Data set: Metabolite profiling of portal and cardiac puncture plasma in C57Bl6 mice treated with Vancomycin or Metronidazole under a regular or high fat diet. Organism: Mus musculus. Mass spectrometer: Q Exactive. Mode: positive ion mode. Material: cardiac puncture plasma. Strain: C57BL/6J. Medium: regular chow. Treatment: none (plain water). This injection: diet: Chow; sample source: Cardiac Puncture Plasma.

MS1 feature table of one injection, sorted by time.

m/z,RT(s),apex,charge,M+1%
280.046,63,2.4e5,-,-
134.059,63,2.0e6,1,9
269.007,63,4.9e5,-,-
250.036,63,9.3e5,-,-
110.059,63,3.0e5,-,-
133.051,64,1.8e5,-,-
250.986,64,1.3e6,-,-
122.059,64,1.9e5,-,-
202.052,65,2.3e5,1,13
163.132,65,8.2e5,-,-
111.020,65,4.4e5,-,-
132.530,65,1.9e5,-,-
190.016,65,1.8e5,-,-
291.974,65,1.7e5,-,-
299.034,65,1.7e5,-,-
151.096,66,2.0e6,1,7
100.075,66,2.2e5,-,-
162.054,66,1.1e6,1,9
168.122,66,4.6e5,-,-
283.173,66,1.8e5,-,-
369.349,67,9.4e5,1,27
282.008,67,5.9e5,-,-
212.148,67,2.0e5,-,-
242.010,68,2.7e5,-,-
239.147,71,9.7e5,-,-
79.021,71,8.3e5,-,-
241.002,71,7.3e5,-,-
300.199,71,3.8e5,-,-
196.125,72,2.4e5,-,-
130.060,73,5.6e5,-,-
276.015,74,1.9e5,1,10
171.148,74,6.0e5,-,-
171.148,75,6.0e5,-,-
195.122,75,2.7e6,-,-
163.132,75,7.7e5,-,-
130.060,75,5.9e5,1,5
144.981,75,2.7e5,-,-
296.043,77,2.7e5,-,-
173.077,78,2.4e5,1,7
256.174,79,4.0e5,-,-
85.039,79,2.7e5,-,-
100.075,79,2.1e5,-,-
79.021,81,8.4e5,-,-
83.060,81,1.9e5,-,-
217.103,81,2.6e5,1,9
140.106,82,2.4e5,-,-
171.148,82,4.7e5,-,-
114.091,83,2.1e5,-,-
114.986,83,8.8e5,-,-
504.792,83,2.5e5,-,-
510.786,83,2.2e5,-,-
407.840,84,1.8e5,-,-
411.835,84,1.9e5,-,-
605.740,84,1.7e5,-,-
310.887,84,8.9e5,-,-
312.885,84,8.9e5,-,-
116.984,84,8.8e5,-,-
506.790,84,4.8e5,-,-
508.788,84,4.5e5,-,-
308.890,84,3.1e5,-,-
409.838,84,2.9e5,-,-
314.883,84,2.9e5,-,-
114.091,84,1.9e5,-,-
213.936,84,1.9e5,-,-
118.064,90,2.3e5,-,-
697.589,90,2.1e5,-,-
269.224,90,8.4e5,1,21
319.224,90,2.1e5,1,24
295.224,91,1.1e6,-,-
367.333,91,7.8e5,1,32
696.587,91,3.4e5,-,-
311.219,91,3.2e5,1,22
135.116,91,2.7e5,-,-
243.209,91,2.1e5,1,27
688.596,91,2.2e6,1,53
277.214,91,3.5e5,1,23
293.209,91,3.4e5,-,-
684.197,91,3.3e5,1,67
79.400,91,2.0e5,-,-
76.733,91,1.7e5,-,-
779.224,91,1.7e5,1,46
383.364,91,5.7e5,1,35
776.224,91,5.3e5,1,69
161.132,91,3.9e5,-,-
175.147,91,2.9e5,-,-
611.180,91,2.4e5,1,61
758.214,91,2.3e5,1,78
397.380,91,2.0e5,-,-
698.603,92,3.2e5,-,-
147.116,92,2.3e5,1,13
296.228,92,2.2e5,1,10
532.437,92,6.3e5,1,33
708.505,92,2.4e5,1,46
668.620,92,1.8e5,-,-
702.207,92,8.6e5,1,69
682.534,92,4.7e5,1,52
610.179,92,4.1e5,-,-
536.163,92,6.6e5,1,45
636.551,92,4.0e5,1,46
684.549,92,3.6e5,1,49
